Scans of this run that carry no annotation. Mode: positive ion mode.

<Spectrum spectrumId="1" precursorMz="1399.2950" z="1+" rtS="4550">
<peak_mz>354.4053 489.8795 490.9115 666.8558 767.7880 779.4733 848.6461 940.6582 995.1053 1021.3917 1027.1185 1090.0214 1091.2694 1097.1199 1190.8978 1301.3573 1327.0780 1357.5875 1382.3204 1383.3981 1384.2068 1397.6112</peak_mz>
<intensity>76 66 83 83 72 70 63 69 64 62 136 106 67 61 63 107 84 81 316 999 102 60</intensity>
</Spectrum>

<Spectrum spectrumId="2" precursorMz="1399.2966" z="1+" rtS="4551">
<peak_mz>453.4700 463.5447 641.6381 685.5817 700.1331 738.0383 749.7651 819.7252 891.6372 928.8938 1061.2770 1075.9918 1192.9709 1247.7559 1314.2386 1329.6752 1338.8340 1342.5983 1343.2969 1381.1598 1382.3217 1397.5182</peak_mz>
<intensity>196 182 171 158 182 179 316 241 185 159 211 188 185 206 250 172 461 347 334 242 999 219</intensity>
</Spectrum>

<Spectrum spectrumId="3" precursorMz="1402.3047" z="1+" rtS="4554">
<peak_mz>404.3737 547.3014 715.4044 727.4468 763.2012 779.7266 861.8301 981.9010 1036.9698 1066.3105 1100.2911 1140.3809 1192.1949 1275.4185 1339.8894 1342.0083 1343.0494 1352.8982 1356.6409 1360.5776 1384.5688 1385.5631</peak_mz>
<intensity>88 86 83 85 100 167 89 75 95 85 72 119 103 70 70 103 87 204 258 128 999 181</intensity>
</Spectrum>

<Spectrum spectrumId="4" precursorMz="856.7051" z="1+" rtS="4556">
<peak_mz>184.0054 592.5917 838.7095</peak_mz>
<intensity>999 48 36</intensity>
</Spectrum>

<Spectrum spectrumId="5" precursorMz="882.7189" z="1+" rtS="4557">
<peak_mz>184.0596 392.3801 577.8539 579.1604 598.6105 599.6202 600.6085 601.6868 616.5444 626.6486 699.6718 769.7355 770.8916 797.7113 809.9047 811.7377 822.6984 823.6597 846.5920 864.2085 865.0205 865.8149</peak_mz>
<intensity>999 38 62 41 48 152 100 81 51 47 38 45 41 97 48 55 69 140 39 139 104 64</intensity>
</Spectrum>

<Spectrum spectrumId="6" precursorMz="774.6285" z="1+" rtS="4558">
<peak_mz>184.0233 184.8943 633.6435 714.6011 715.3296 717.0665 731.7584 739.8359 742.7367 756.4497 757.0991</peak_mz>
<intensity>999 43 34 28 31 22 80 40 22 41 36</intensity>
</Spectrum>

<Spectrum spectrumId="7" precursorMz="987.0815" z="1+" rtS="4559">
<peak_mz>387.9755 424.0729 575.5948 601.6133 603.4871 604.3840 631.6499 659.7702 686.7036 687.7768 689.9268 713.7241 733.5747 856.1041 927.0951 943.2061 951.8629 954.2950 968.6573 969.4937 970.1118 987.0912</peak_mz>
<intensity>97 74 51 60 356 60 90 52 73 832 59 157 62 52 172 58 91 92 291 215 999 436</intensity>
</Spectrum>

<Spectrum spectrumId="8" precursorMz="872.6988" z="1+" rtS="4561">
<peak_mz>183.9937 504.3531 575.5449 577.6303 590.6510 599.5852 601.5024 608.6284 622.6174 634.4645 687.7654 745.4159 773.0007 802.0416 826.0367 831.1877 835.9374 836.9668 837.8477 841.9551 854.5061 855.6833</peak_mz>
<intensity>999 38 94 33 29 64 80 54 38 44 57 30 39 31 41 29 45 94 81 30 161 539</intensity>
</Spectrum>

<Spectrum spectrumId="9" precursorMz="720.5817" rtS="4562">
<peak_mz>183.9991 579.6108 594.4861 660.4642 684.7046 688.2292 702.4680 703.6100</peak_mz>
<intensity>999 40 36 68 24 23 111 93</intensity>
</Spectrum>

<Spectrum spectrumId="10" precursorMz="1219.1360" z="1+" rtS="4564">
<peak_mz>336.9283 536.6072 619.8135 632.0447 661.1452 679.3289 770.1575 781.1355 918.0459 986.0574 1030.9525 1087.3265 1147.0734 1160.7816 1162.9991 1172.0957 1173.1213 1185.2389 1186.6880 1197.1630 1201.3336 1202.3710</peak_mz>
<intensity>33 79 31 44 35 135 50 30 999 29 37 60 41 48 36 81 83 45 56 34 156 47</intensity>
</Spectrum>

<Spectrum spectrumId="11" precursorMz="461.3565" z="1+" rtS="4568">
<peak_mz>99.1242 141.1256 289.1099 303.3285 307.2649 349.3263 373.2523 384.2648 389.4197 400.9701 401.7378 403.2355 405.2860 415.3155 419.0397 426.3181 431.0403 439.6749 443.3369 444.2901 453.1886 459.2698</peak_mz>
<intensity>83 216 297 182 143 88 71 237 71 228 110 264 169 64 122 86 70 101 999 446 101 136</intensity>
</Spectrum>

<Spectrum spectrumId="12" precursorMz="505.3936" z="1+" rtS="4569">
<peak_mz>216.2523 281.1908 411.4585 417.4939 420.2476 428.3507 429.3037 445.3520 446.2705 447.2698 459.7083 461.4893 462.1179 463.2546 469.3763 470.4686 483.9251 487.3894 488.3379 489.3437 496.8582 497.4958</peak_mz>
<intensity>39 42 49 49 42 55 119 178 97 242 43 43 49 44 52 87 42 999 532 43 228 60</intensity>
</Spectrum>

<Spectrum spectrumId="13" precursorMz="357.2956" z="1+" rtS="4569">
<peak_mz>90.0993 95.0842 99.9824 107.0838 113.9853 115.0373 121.0999 173.9117 224.9762 229.8900 266.9961 272.9130 287.0039 311.2322 314.9208 332.9320 333.9375 350.9425</peak_mz>
<intensity>40 73 44 44 40 999 103 46 77 53 62 63 179 50 95 141 53 114</intensity>
</Spectrum>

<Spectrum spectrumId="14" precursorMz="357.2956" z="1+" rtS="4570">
<peak_mz>113.1450 115.0755 133.0455 227.0781 228.1246 239.1583 245.1175 255.2652 258.0992 259.1679 265.2570 283.2436 297.1270 299.1312 301.1872 311.3311 315.2979 321.3333 329.0978 339.2056 340.1772 348.7450</peak_mz>
<intensity>73 300 162 256 46 36 999 42 34 32 122 56 156 126 31 31 52 85 43 581 270 68</intensity>
</Spectrum>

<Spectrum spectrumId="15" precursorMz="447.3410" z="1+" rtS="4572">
<peak_mz>99.0836 141.1011 149.0604 289.0763 307.2553 382.3913 387.1184 388.4656 389.0948 404.3915 411.3765 429.3728 430.4639</peak_mz>
<intensity>107 525 33 999 226 20 42 24 24 20 20 120 60</intensity>
</Spectrum>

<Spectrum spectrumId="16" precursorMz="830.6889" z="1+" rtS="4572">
<peak_mz>184.0003 184.8897 812.5715</peak_mz>
<intensity>999 33 26</intensity>
</Spectrum>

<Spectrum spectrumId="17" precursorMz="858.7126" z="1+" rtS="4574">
<peak_mz>183.9823 185.0851 185.9908 394.4520 592.4432 594.7159 717.7469 746.5330 831.5341 840.7069 841.5608</peak_mz>
<intensity>999 153 84 29 44 25 52 26 30 203 209</intensity>
</Spectrum>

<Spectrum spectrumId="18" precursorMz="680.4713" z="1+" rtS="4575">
<peak_mz>414.3590 421.8613 424.2547 468.2856 517.6978 526.4173 562.3406 568.3766 590.3184 600.4611 603.3929 620.5106 622.1396 623.4407 624.5002 634.1970 635.3245 648.1957 656.8508 662.4094 663.5612 671.8749</peak_mz>
<intensity>42 57 62 38 33 45 34 55 34 44 73 42 114 49 544 50 117 63 99 999 846 67</intensity>
</Spectrum>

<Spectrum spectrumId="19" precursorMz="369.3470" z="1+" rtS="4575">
<peak_mz>95.0844 109.0998 121.0996 123.1153 133.0994 135.1150 147.1148 149.1305 161.1303 163.1460 175.1457 189.1611 203.1765 215.1764 229.1919 233.2233 243.2071 257.2230 259.2386 287.2692 327.0735 369.3468</peak_mz>
<intensity>163 216 117 111 93 259 337 172 315 92 160 104 105 129 79 76 116 93 132 89 292 999</intensity>
</Spectrum>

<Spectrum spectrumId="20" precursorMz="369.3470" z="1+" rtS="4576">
<peak_mz>135.0922 147.0553 149.1657 161.1614 175.0817 189.1224 203.2174 215.1410 217.1894 229.1493 233.1927 243.2102 257.2117 259.2031 273.3390 285.2624 287.2791 309.0860 313.2575 327.1008 351.2447 352.3008</peak_mz>
<intensity>421 291 254 603 289 482 724 432 278 355 656 999 627 715 415 262 699 320 252 686 603 224</intensity>
</Spectrum>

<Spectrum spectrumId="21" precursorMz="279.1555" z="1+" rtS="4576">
<peak_mz>95.0842 109.0999 116.9671 121.0994 123.0790 123.1150 130.0845 135.0788 135.1147 137.0935 137.1306 149.0213 149.1309 151.1472 201.0440 205.9703 207.9713 218.9085 219.0374 243.2062 261.1603 261.2151</peak_mz>
<intensity>204 219 110 182 185 169 88 87 217 106 99 999 125 79 185 112 135 83 204 89 236 260</intensity>
</Spectrum>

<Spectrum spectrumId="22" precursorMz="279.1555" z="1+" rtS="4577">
<peak_mz>111.0519 121.0608 143.0692 149.0569 164.1730 166.9821 169.0536 181.1786 201.1446 203.2066 205.1254 218.9977 221.2081 223.2542 233.1447 235.2241 237.1813 243.0740 251.2938 259.1277 261.2481 262.3127</peak_mz>
<intensity>55 50 70 230 50 155 55 48 124 64 999 87 193 140 116 97 160 151 100 54 991 203</intensity>
</Spectrum>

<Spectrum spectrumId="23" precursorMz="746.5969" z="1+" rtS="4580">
<peak_mz>184.0059 547.4089 605.5626 686.2821 728.0371 728.7069 729.5599</peak_mz>
<intensity>999 73 259 36 27 61 82</intensity>
</Spectrum>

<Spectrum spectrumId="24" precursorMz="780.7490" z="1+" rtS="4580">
<peak_mz>157.8651 184.0712 191.8797 205.1642 207.1147 207.9628 307.3002 352.2489 454.5545</peak_mz>
<intensity>446 999 478 550 454 538 468 420 564</intensity>
</Spectrum>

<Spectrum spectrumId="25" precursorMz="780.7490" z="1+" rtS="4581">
<peak_mz>312.1667 335.2590 392.2714 420.3618 485.5306 525.4170 529.4469 646.2831 678.4690 706.5413 720.6182 721.6490 735.4055 737.6602 745.6724 748.6146 749.7272 756.9034 762.7196 763.6899 764.3624 765.6630</peak_mz>
<intensity>116 84 233 91 111 79 111 91 81 212 125 874 107 101 146 205 150 113 999 280 103 85</intensity>
</Spectrum>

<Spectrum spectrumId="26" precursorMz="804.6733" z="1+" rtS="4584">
<peak_mz>184.0288 185.0081 484.5246 533.5481 591.4170 621.8310 663.3538 681.8783 728.4631 740.9346 756.3965 772.7760 774.7985 776.7300 786.5520 787.7336</peak_mz>
<intensity>999 53 33 31 50 27 40 23 23 36 26 35 31 42 129 88</intensity>
</Spectrum>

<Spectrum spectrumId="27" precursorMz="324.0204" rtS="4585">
<peak_mz>179.0207 210.2393 214.1400 222.0547 260.1917 263.9657 264.9507 266.3137 267.2092 268.1411 288.2128 291.1574 295.3231 305.2662 306.2514 307.1810</peak_mz>
<intensity>21 22 32 29 33 999 443 21 23 23 24 21 25 63 199 62</intensity>
</Spectrum>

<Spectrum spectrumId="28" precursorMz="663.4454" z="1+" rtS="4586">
<peak_mz>439.1969 495.2589 551.3199 607.3816</peak_mz>
<intensity>134 999 704 199</intensity>
</Spectrum>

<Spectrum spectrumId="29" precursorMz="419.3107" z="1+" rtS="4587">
<peak_mz>94.9287 95.0844 109.0993 117.0684 123.0784 123.1148 135.0787 146.1449 149.0214 151.1480 159.0860 175.0101 182.8089 210.2247 264.9770 266.7533 328.1455 361.1657 381.3673 415.0622 419.3165</peak_mz>
<intensity>33 81 43 49 74 76 169 33 999 43 34 34 34 38 39 39 41 58 36 35 229</intensity>
</Spectrum>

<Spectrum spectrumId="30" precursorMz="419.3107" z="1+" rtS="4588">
<peak_mz>127.0461 149.0492 221.1449 265.1451 275.0791 289.2951 293.2088 301.2148 307.2342 321.2594 359.1903 361.0942 363.3338 373.3017 383.3009 391.3295 401.2888 402.2438</peak_mz>
<intensity>440 144 25 25 999 28 348 26 22 25 92 73 22 30 41 32 349 188</intensity>
</Spectrum>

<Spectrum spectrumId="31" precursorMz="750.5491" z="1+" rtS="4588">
<peak_mz>95.0843 184.0707 185.0742 186.0746 361.2693 387.2847 390.2716 398.9888 399.9912 400.9914</peak_mz>
<intensity>24 999 184 54 45 74 21 50 70 131</intensity>
</Spectrum>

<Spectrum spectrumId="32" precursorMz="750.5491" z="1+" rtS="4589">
<peak_mz>183.9556 184.9509 291.2383 361.4010 363.4397 364.2307 366.4033 387.3317 390.3634 392.2469 530.3966 559.2997 609.7008 654.3887 690.6176 691.9520 693.0157 704.5001 707.5723 731.9801 732.7134 733.6948</peak_mz>
<intensity>818 377 136 185 119 880 110 221 809 118 92 90 148 101 327 669 168 138 360 476 999 141</intensity>
</Spectrum>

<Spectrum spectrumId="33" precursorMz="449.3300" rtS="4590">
<peak_mz>115.1396 123.0206 290.2346 291.2830 295.3573 299.1835 308.2783 309.2081 323.1331 349.1503 356.0630 389.2115 390.0646 391.0945 403.3327 405.4152 407.1322 414.3675 417.2363 431.2805 432.3039 433.3346</peak_mz>
<intensity>48 63 126 123 55 46 67 88 42 110 57 338 65 240 73 55 133 61 56 999 214 59</intensity>
</Spectrum>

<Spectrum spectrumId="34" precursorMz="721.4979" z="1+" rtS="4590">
<peak_mz>121.0630 124.9983 133.0843 147.0784 165.0879 184.0708 185.0743 186.0748 247.2025 291.2290</peak_mz>
<intensity>27 48 105 28 22 999 214 73 90 49</intensity>
</Spectrum>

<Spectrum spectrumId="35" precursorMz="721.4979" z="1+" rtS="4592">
<peak_mz>184.0863 185.0631 335.2910 364.2811 581.6626 661.5585 663.5626 664.4501 703.7087 704.4967 705.4904 706.8425</peak_mz>
<intensity>123 45 33 29 23 51 48 37 54 151 999 31</intensity>
</Spectrum>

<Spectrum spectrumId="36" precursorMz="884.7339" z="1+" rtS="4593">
<peak_mz>183.9746 185.0842 599.6866 600.6118 601.6532 698.3336 749.4894 768.9203 772.9093 790.4077 799.7704 824.7343 825.6327 826.6831 828.6351 840.7236 853.0293 856.8778 862.5452 865.9015 866.9841 867.6885</peak_mz>
<intensity>999 109 40 40 66 68 48 43 51 45 47 74 101 95 55 66 54 53 60 113 152 253</intensity>
</Spectrum>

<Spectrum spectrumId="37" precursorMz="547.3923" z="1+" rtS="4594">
<peak_mz>121.0989 133.0841 165.0883 177.1091 193.0101 248.2063 263.0146 292.2313 305.1338</peak_mz>
<intensity>21 88 26 22 102 28 105 40 999</intensity>
</Spectrum>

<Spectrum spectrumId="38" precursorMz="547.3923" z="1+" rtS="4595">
<peak_mz>193.0259 295.0354 305.1161 323.1057 416.7131 417.3141 435.1876 471.3068 487.3751 489.4112 511.2419 529.4654 530.3557 531.2153 539.0297</peak_mz>
<intensity>25 27 999 217 20 54 549 28 55 57 21 229 425 34 32</intensity>
</Spectrum>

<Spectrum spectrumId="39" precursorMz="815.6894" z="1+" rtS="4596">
<peak_mz>184.0557 354.3457 369.3483 476.5410 489.2704 491.2739 507.5915 648.2489 657.4706 688.6592 713.6190 741.4515 755.4221 756.4630 757.2383 757.9763 765.7430 780.7081 781.6981 786.0540 797.6759 798.5863</peak_mz>
<intensity>999 51 71 54 54 61 48 77 44 73 51 118 80 96 45 60 85 66 128 149 576 253</intensity>
</Spectrum>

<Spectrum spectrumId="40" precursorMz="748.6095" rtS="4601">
<peak_mz>183.9658 184.9740 364.3145 385.3156 510.4073 548.5510 563.6764 605.5914 607.6622 688.4836 690.2606 705.1188 713.0999 729.8721 730.6309 731.4790 739.3857</peak_mz>
<intensity>999 72 194 92 35 31 57 41 104 60 62 59 37 66 160 112 94</intensity>
</Spectrum>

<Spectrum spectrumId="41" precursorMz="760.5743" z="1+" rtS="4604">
<peak_mz>183.9646 281.0715 282.1187 283.0206 496.2657 504.3043 505.1101 547.4462 619.7260 700.4209 702.7321 725.5613 741.9589 742.7671 743.5939</peak_mz>
<intensity>999 31 34 28 26 31 27 44 69 29 62 20 20 109 83</intensity>
</Spectrum>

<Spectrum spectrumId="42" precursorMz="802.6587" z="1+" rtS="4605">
<peak_mz>183.9584 510.3319 661.6742 714.5750 726.4750 744.7269 756.8517 759.6444 766.7070 784.5852 793.1417</peak_mz>
<intensity>999 30 34 26 24 35 30 57 23 87 24</intensity>
</Spectrum>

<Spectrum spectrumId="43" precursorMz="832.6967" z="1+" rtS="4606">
<peak_mz>183.9723 184.9949 185.9797 281.0289 355.1352 429.2081 441.4402 550.3612 561.6686 566.8434 581.0953 607.5327 649.6179 726.9054 772.1825 772.8467 775.2831 796.4327 814.3313 815.0347 815.7828 816.6941</peak_mz>
<intensity>999 291 50 29 33 42 37 37 54 51 35 43 51 39 47 45 39 35 107 72 87 33</intensity>
</Spectrum>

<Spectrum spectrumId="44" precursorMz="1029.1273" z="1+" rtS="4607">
<peak_mz>363.2628 390.0622 425.1429 612.2724 645.8740 691.8049 757.9854 839.7291 862.8049 867.7537 941.2352 966.0686 967.8164 970.0704 984.7052 992.2701 993.2100 996.9579 1010.7208 1011.4988 1012.3102 1029.1395</peak_mz>
<intensity>88 170 79 112 103 73 91 74 74 71 79 117 77 91 69 105 175 67 253 590 844 999</intensity>
</Spectrum>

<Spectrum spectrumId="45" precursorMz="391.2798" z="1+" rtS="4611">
<peak_mz>113.0859 148.9782 166.9621 261.2272 278.1749 279.1447 373.2895 374.1179</peak_mz>
<intensity>278 804 194 171 26 999 59 21</intensity>
</Spectrum>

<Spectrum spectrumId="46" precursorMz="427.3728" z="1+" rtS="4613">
<peak_mz>101.0585 111.0426 121.0273 121.1001 129.0530 139.1095 141.9902 147.0626 185.1145 203.1242 205.9612 207.9620 220.0051 234.1085 246.2447 269.2074 287.2224 300.9479 312.9174 324.3230 390.0325 409.2739</peak_mz>
<intensity>543 999 29 36 657 35 24 58 125 47 27 29 30 44 24 48 28 41 105 30 40 34</intensity>
</Spectrum>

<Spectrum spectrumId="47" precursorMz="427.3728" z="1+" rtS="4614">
<peak_mz>110.9771 128.9636 141.1180 185.0508 269.1200 287.1830 315.1719 324.3839 367.2166 369.1785 384.9459 391.2124 409.2295 410.2758</peak_mz>
<intensity>48 136 22 64 999 309 97 21 72 41 22 26 194 93</intensity>
</Spectrum>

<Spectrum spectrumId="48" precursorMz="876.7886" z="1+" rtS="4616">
<peak_mz>549.6846 575.5654 576.5009 577.5461 578.5918 579.6637 603.6198 605.6132 631.6180 693.7948 817.7115 818.8571 858.9154 859.8119</peak_mz>
<intensity>29 58 30 999 27 70 528 52 21 41 286 23 67 284</intensity>
</Spectrum>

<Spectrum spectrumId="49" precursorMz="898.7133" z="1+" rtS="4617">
<peak_mz>184.0473 492.4990 577.7084 599.6217 601.5044 603.6812 642.0756 743.8909 783.5540 786.7592 837.0077 838.6593 840.2151 855.7369 858.9155 860.6718 862.5538 863.9056 880.6449 881.7915 886.9668 889.3706</peak_mz>
<intensity>527 79 55 76 240 63 53 75 62 134 49 86 80 75 56 65 59 58 336 999 62 89</intensity>
</Spectrum>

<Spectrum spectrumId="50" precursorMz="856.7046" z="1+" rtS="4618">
<peak_mz>183.9987</peak_mz>
<intensity>999</intensity>
</Spectrum>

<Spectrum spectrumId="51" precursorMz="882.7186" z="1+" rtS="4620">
<peak_mz>184.0428 506.5399 542.4380 593.7366 599.6639 600.6398 602.2273 614.5608 616.4852 625.9012 626.6401 628.2949 642.6547 723.1470 770.8281 822.8304 823.7673 846.9493 849.2234 860.9841 864.5308 865.3656</peak_mz>
<intensity>999 38 35 31 183 142 32 54 29 43 58 40 34 30 99 70 154 38 44 46 108 57</intensity>
</Spectrum>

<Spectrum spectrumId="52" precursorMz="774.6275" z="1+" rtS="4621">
<peak_mz>183.9999 184.9690 405.4380 508.7769 623.4731 731.5249 756.7998 757.5602 765.3357</peak_mz>
<intensity>999 39 26 30 23 71 70 24 24</intensity>
</Spectrum>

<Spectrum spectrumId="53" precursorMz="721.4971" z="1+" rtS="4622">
<peak_mz>184.0701 185.0872 539.4353 594.4196 595.4670 601.4802 606.8798 609.5261 637.1035 658.3757 661.3444 662.1227 663.2548 665.6296 685.7063 689.5023 691.0614 699.6357 702.9801 703.6487 704.3477 712.2367</peak_mz>
<intensity>999 108 25 43 71 25 28 25 39 27 153 39 58 31 43 51 52 31 93 147 137 29</intensity>
</Spectrum>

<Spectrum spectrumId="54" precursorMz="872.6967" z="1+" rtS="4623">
<peak_mz>184.0026 492.1764 518.0046 551.9163 573.5314 575.5701 599.6028 601.4789 608.5553 687.9125 786.5684 809.7125 812.6038 813.6116 828.9670 829.7271 838.0919 838.8507 854.4720 855.7628 863.9548</peak_mz>
<intensity>999 95 33 28 25 33 36 41 33 25 30 39 97 82 28 52 69 61 121 529 21</intensity>
</Spectrum>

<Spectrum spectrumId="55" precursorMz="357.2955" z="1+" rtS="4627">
<peak_mz>102.1375 105.0962 109.0990 115.0374 133.0481 207.9640 224.9720 240.2023 272.9143 274.1794 287.0021 296.9155 314.9213 332.9319 339.2218 339.3090</peak_mz>
<intensity>41 36 65 999 63 65 132 37 50 41 216 52 91 144 47 45</intensity>
</Spectrum>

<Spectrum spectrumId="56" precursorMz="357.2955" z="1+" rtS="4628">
<peak_mz>114.9742 133.0770 203.2227 227.2413 237.1414 239.2050 242.9932 245.1736 245.9531 265.2194 283.3451 297.0781 299.1552 301.2251 311.2959 312.2026 313.1980 315.1456 321.2090 339.1939 340.2633 348.7787</peak_mz>
<intensity>222 197 43 234 55 69 55 999 38 38 101 201 258 40 118 76 73 81 118 851 227 48</intensity>
</Spectrum>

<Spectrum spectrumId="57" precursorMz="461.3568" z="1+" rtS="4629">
<peak_mz>85.1213 99.0825 141.1777 155.1978 289.1351 297.2563 303.1435 307.3092 311.2451 318.0138 319.3588 390.2909 401.1681 403.2823 405.2484 417.4247 431.2093 433.4474 443.3472 444.2777 453.3702 459.3361</peak_mz>
<intensity>96 146 326 193 624 103 395 396 93 110 92 151 584 407 100 154 97 158 999 768 191 95</intensity>
</Spectrum>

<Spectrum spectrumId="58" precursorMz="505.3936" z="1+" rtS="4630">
<peak_mz>179.2079 351.2995 411.3788 417.2663 442.2455 445.2460 446.2266 447.2948 448.4510 458.7575 459.5489 461.3557 462.2283 463.4350 473.0387 474.7654 477.4305 482.0041 487.3700 488.2722 489.1285 496.6609</peak_mz>
<intensity>52 58 160 63 54 264 232 357 72 91 96 64 155 79 98 53 71 55 999 448 83 281</intensity>
</Spectrum>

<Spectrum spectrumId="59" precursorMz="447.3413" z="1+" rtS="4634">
<peak_mz>99.1001 141.0909 149.1475 287.9882 289.1253 307.1656 387.3549 389.1949 405.1641 429.3295 430.3774</peak_mz>
<intensity>137 620 98 48 999 367 44 52 34 258 46</intensity>
</Spectrum>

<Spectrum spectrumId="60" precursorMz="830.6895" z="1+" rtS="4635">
<peak_mz>184.0049</peak_mz>
<intensity>999</intensity>
</Spectrum>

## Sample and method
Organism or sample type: Homo sapiens
Instrument: LTQ Orbitrap Velos
This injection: strain: Calu-3; time: 36 h; material: cultured lung cells, lipid extract; extract: MPLEx chloroform/methanol, organic phase (lipids); method: lipidomics LC-MS/MS, positive mode, C18 column, LTQ Orbitrap Velos; treatment: pandemic H1N1 influenza virus (Cal04)
Data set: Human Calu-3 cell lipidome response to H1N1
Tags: omics, lipidomics, H7N9
